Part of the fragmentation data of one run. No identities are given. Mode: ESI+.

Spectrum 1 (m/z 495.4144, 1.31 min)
vs (>70%): 139.9840 342.2943 356.2748 | s (30-70%): 464.3931 | m (10-30%): 154.0953 409.9142 439.2370 477.1845 | w (<10%): 123.1398 343.2382 357.3612 378.7573 410.8535 436.9010

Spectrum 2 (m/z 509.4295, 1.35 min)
vs (>70%): 356.2469 | m (10-30%): 154.1029 478.3784 | w (<10%): 123.1076 357.3298

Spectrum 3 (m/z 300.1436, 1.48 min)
vs (>70%): 215.2587 282.2338 283.2198 | s (30-70%): 242.0536 | m (10-30%): 106.0596 181.2158 199.0869 208.1115 272.2044 | w (<10%): 145.0652 200.2509 236.9460 257.3036

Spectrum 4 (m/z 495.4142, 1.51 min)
vs (>70%): 140.0194 342.2041 356.2360 | s (30-70%): 464.4163 | m (10-30%): 154.1109 412.8888 | w (<10%): 122.9932 141.1844 409.7688 437.0904 439.1629 465.2746 468.0984 477.4632

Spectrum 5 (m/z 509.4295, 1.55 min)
vs (>70%): 509.4273 | s (30-70%): 356.3087 | m (10-30%): 154.0795 478.3743 | w (<10%): 123.1217 491.2407

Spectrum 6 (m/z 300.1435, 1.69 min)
vs (>70%): 283.2827 | s (30-70%): 242.2854 | m (10-30%): 237.8190 241.2031 256.2477 | w (<10%): 106.1364 164.8561 211.2645 226.2754 243.1657 254.9590

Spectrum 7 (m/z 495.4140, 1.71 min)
vs (>70%): 140.1820 342.3619 356.3597 | m (10-30%): 154.1870 464.4345 | w (<10%): 123.0773 357.1638 411.0771 434.9016 437.0061 451.0866 451.9116 477.1448 478.2418

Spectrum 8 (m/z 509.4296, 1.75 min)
vs (>70%): 356.1840 | m (10-30%): 154.0153 478.2806 | w (<10%): 123.0309 491.2028

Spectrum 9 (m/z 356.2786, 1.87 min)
vs (>70%): 123.0081 140.0419 | m (10-30%): 154.0806 339.2008 | w (<10%): 81.0830 180.9999 185.2106 199.1348 202.9739 217.0022 293.0555 298.8872 325.3198 338.1309

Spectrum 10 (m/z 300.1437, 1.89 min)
vs (>70%): 282.9687 | s (30-70%): 219.0986 244.2746 282.2601 | m (10-30%): 230.2113 241.8849 261.9649 264.1942 | w (<10%): 118.9340 242.8041 255.9921

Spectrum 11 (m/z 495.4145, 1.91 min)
vs (>70%): 140.0924 342.2638 356.3753 | s (30-70%): 464.4802 | m (10-30%): 154.1056 | w (<10%): 165.1785 438.3557 439.2119 450.9325 468.7071 469.7447 473.0161 477.3791 478.5811

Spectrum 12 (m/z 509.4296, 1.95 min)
vs (>70%): 356.1839 | m (10-30%): 154.1218 478.3771 | w (<10%): 123.0096 356.9734 426.8774

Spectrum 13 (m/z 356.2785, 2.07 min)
vs (>70%): 122.9869 140.0222 | m (10-30%): 154.0508 185.0768 199.2365 339.2001 | w (<10%): 192.1066 217.1656 240.7762 244.0111 297.0064 323.2552 325.2827 338.1218

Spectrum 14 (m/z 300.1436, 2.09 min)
vs (>70%): 281.9409 282.9011 | s (30-70%): 241.1151 | m (10-30%): 214.9469 215.9105 240.1515 242.0717 254.2052 265.1776 | w (<10%): 200.1436 256.7790 272.2048

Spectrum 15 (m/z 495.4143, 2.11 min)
vs (>70%): 140.0168 356.1819 | s (30-70%): 342.2184 464.2743 | m (10-30%): 154.1296 451.9430 | w (<10%): 343.3330 357.2389 377.0085 410.8604 413.0371 434.9964 477.1129 478.1316

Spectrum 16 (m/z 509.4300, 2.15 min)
vs (>70%): 356.2489 | m (10-30%): 154.0635 478.4592 | w (<10%): 123.1142 357.2026 449.0650 479.3676 491.4342

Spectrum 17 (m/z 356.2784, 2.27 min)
vs (>70%): 123.0204 140.0221 | m (10-30%): 84.0507 154.0846 176.9397 184.8722 199.1111 324.0439 338.1720 339.0473 347.4070 | w (<10%): 298.7559 325.2353 342.0157

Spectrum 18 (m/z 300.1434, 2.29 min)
vs (>70%): 283.1875 | s (30-70%): 282.1085 | m (10-30%): 237.0540 254.2321 271.2883 | w (<10%): 163.0566 188.1034 202.2003 219.2056 240.2127 258.1055 264.8951 272.0945 285.1045

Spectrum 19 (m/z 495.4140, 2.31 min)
vs (>70%): 356.3137 477.9839 486.7048 | s (30-70%): 140.1040 342.2541 463.2011 464.3887 477.1319 | m (10-30%): 154.0819 417.0970 439.1494 478.8210 485.1333 487.4325

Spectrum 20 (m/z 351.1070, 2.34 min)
vs (>70%): 171.0630 218.1473 293.1153 333.0437 | s (30-70%): 171.9094 | m (10-30%): 121.0083 209.8605 211.2680 219.0716 333.9598 | w (<10%): 86.1026 319.1738 331.3345 337.3036

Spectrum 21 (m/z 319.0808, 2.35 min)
vs (>70%): 256.0965 302.1017 | s (30-70%): 284.0913 | m (10-30%): 188.0701 301.1192 | w (<10%): 214.8696 220.9707 255.1109 259.1116 273.1227 274.1066 284.8709

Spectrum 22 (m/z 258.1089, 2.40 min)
vs (>70%): 104.1066 | w (<10%): 124.9995 184.0730

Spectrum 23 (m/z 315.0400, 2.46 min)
vs (>70%): 282.9821 297.0606 | s (30-70%): 287.1502 | w (<10%): 219.0390 255.1492 269.1499 298.1518 300.1256

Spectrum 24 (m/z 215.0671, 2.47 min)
vs (>70%): 119.0048 | m (10-30%): 83.0275 96.9857 101.0082 165.0675 | w (<10%): 71.0713 137.1107 182.9722 184.9908 196.9722

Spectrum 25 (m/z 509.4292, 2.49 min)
vs (>70%): 356.2421 | m (10-30%): 154.0543 478.3484 | w (<10%): 123.0834

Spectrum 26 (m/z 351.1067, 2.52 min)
vs (>70%): 171.1196 | m (10-30%): 105.9135 152.9602 165.2010 172.1235 175.9839 192.0560 258.7903 287.2688 327.4060

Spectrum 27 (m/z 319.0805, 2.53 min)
vs (>70%): 301.2695 | s (30-70%): 237.1404 259.2756 287.0616 302.0729 | m (10-30%): 136.0775 137.0108 191.0566 201.1778 243.1538 260.1595 273.1635 | w (<10%): 142.8796 272.2785

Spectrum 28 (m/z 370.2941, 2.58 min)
vs (>70%): 123.0121 | s (30-70%): 154.0301 | m (10-30%): 199.0627 254.1239 | w (<10%): 81.0788 98.0163 215.2388 217.1745 247.2631 259.1976 283.1863 339.3057 353.0721

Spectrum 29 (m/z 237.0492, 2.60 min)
vs (>70%): 204.9697 | s (30-70%): 104.0202 | m (10-30%): 118.9661 219.2282 | w (<10%): 87.0038 122.0344 144.0095 163.1394 170.9756 180.1440 191.1919 193.0836 208.1501 218.1646

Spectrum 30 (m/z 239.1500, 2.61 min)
vs (>70%): 133.0303 | s (30-70%): 89.0251 | m (10-30%): 177.0538 | w (<10%): 151.0673 195.0586 221.1880

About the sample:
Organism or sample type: Homo sapiens
MS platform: LTQ Velos ETD
Preparation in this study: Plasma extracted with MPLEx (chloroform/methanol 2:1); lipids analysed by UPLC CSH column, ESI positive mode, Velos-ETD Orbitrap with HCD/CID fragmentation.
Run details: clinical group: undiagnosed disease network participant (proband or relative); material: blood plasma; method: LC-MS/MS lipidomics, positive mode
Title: Undiagnosed Disease Network Study Results, Plasma lipidomics and metabolomics
MassIVE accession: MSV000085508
